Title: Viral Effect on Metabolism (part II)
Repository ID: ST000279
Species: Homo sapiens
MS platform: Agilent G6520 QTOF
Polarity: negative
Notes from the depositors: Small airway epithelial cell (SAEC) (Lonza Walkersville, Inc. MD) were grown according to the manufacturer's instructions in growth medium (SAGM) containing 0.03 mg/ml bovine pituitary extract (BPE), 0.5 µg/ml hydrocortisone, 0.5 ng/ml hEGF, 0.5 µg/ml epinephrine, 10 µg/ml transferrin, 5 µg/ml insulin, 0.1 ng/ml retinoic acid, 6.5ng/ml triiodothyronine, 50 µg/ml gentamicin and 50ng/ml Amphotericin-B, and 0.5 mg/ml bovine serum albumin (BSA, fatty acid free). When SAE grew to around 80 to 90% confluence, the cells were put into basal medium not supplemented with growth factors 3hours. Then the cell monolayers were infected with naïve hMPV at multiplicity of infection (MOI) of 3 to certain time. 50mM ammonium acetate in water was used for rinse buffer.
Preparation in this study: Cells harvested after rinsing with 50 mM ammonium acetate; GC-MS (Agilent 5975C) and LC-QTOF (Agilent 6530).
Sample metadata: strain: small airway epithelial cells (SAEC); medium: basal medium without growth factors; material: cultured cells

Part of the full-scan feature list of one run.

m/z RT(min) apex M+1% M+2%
487.283 19.93 8.6e2 - -
318.149 19.93 7.7e2 - -
209.069 19.95 1.4e3 - -
409.281 19.95 1.1e3 - -
257.924 19.97 1.4e3 - -
337.896 19.97 1.1e3 - -
176.930 19.98 1.3e3 - -
134.971 19.98 1.2e3 - -
489.271 19.98 1.2e3 - -
130.992 19.98 7.5e2 - -
249.023 20.00 1.7e3 - -
432.266 20.00 1.3e3 - -
297.202 20.00 1.0e3 - -
406.247 20.00 7.7e2 - -
186.983 20.02 1.0e3 - -
419.267 20.02 9.7e2 - -
196.994 20.02 9.5e2 - -
112.985 20.02 7.9e2 - -
312.986 20.02 7.8e2 - -
499.271 20.03 9.1e2 - -
291.214 20.03 8.7e2 - -
174.060 20.05 1.3e3 - -
173.077 20.05 9.4e2 - -
234.922 20.07 1.7e3 - -
417.271 20.07 9.2e2 - -
198.957 20.08 1.4e3 - -
409.276 20.08 9.2e2 - -
325.016 20.08 8.0e2 - -
330.993 20.08 8.0e2 - -
375.178 20.08 7.6e2 - -
591.335 20.10 1.3e3 - -
259.920 20.10 1.2e3 - -
241.217 20.10 9.2e2 - -
404.233 20.10 8.4e2 - -
881.025 20.12 1.2e3 - -
98.952 20.12 1.2e3 - -
583.343 20.12 1.1e3 - -
132.997 20.12 1.0e3 - -
192.903 20.13 1.6e3 - -
337.233 20.13 1.2e3 - -
605.996 20.13 1.1e3 - -
463.292 20.15 1.5e3 - -
337.236 20.15 8.9e2 - -
356.996 20.15 8.1e2 - -
404.230 20.22 7.9e2 - -
474.287 20.22 7.8e2 - -
270.881 20.22 7.6e2 - -
186.979 20.23 1.6e3 - -
461.288 20.23 1.5e3 - -
445.286 20.23 9.4e2 - -
375.177 20.23 8.0e2 - -
263.041 20.23 7.9e2 - -
232.177 20.25 7.9e2 - -
234.922 20.27 1.6e3 - -
235.181 20.27 1.1e3 - -
253.072 20.27 9.6e2 - -
608.384 20.27 7.9e2 - -
208.934 20.28 1.7e3 - -
489.274 20.28 1.1e3 - -
291.215 20.28 9.7e2 - -
358.878 20.28 8.8e2 - -
418.249 20.28 8.5e2 - -
359.201 20.28 7.9e2 - -
347.212 20.30 1.0e3 - -
275.105 20.30 9.9e2 - -
419.269 20.30 9.2e2 - -
134.971 20.32 1.0e3 - -
431.279 20.32 8.9e2 - -
582.369 20.33 1.7e3 - -
1062.019 20.33 9.3e2 - -
460.310 20.33 8.2e2 - -
301.235 20.33 7.6e2 - -
609.354 20.35 1.1e3 - -
780.029 20.35 1.1e3 - -
304.171 20.35 9.2e2 - -
310.901 20.37 1.5e3 - -
409.280 20.37 1.3e3 - -
214.913 20.37 1.1e3 - -
197.038 20.37 1.0e3 - -
1177.240 20.37 8.5e2 - -
294.890 20.37 8.4e2 - -
119.136 20.37 8.2e2 - -
198.957 20.38 1.1e3 - -
195.033 20.38 8.1e2 - -
908.056 20.38 7.9e2 - -
188.939 20.38 7.7e2 - -
426.020 20.43 1.7e3 - -
143.105 20.43 9.0e2 - -
253.074 20.43 8.2e2 - -
337.896 20.45 1.3e3 - -
227.200 20.45 1.1e3 - -
192.068 20.45 1.0e3 - -
297.200 20.45 8.5e2 - -
543.943 20.47 1.1e3 - -
274.882 20.47 9.7e2 - -
440.872 20.47 9.6e2 - -
137.936 20.47 8.5e2 - -
431.274 20.47 8.4e2 - -
529.959 20.47 7.8e2 - -
275.107 20.48 1.0e3 - -
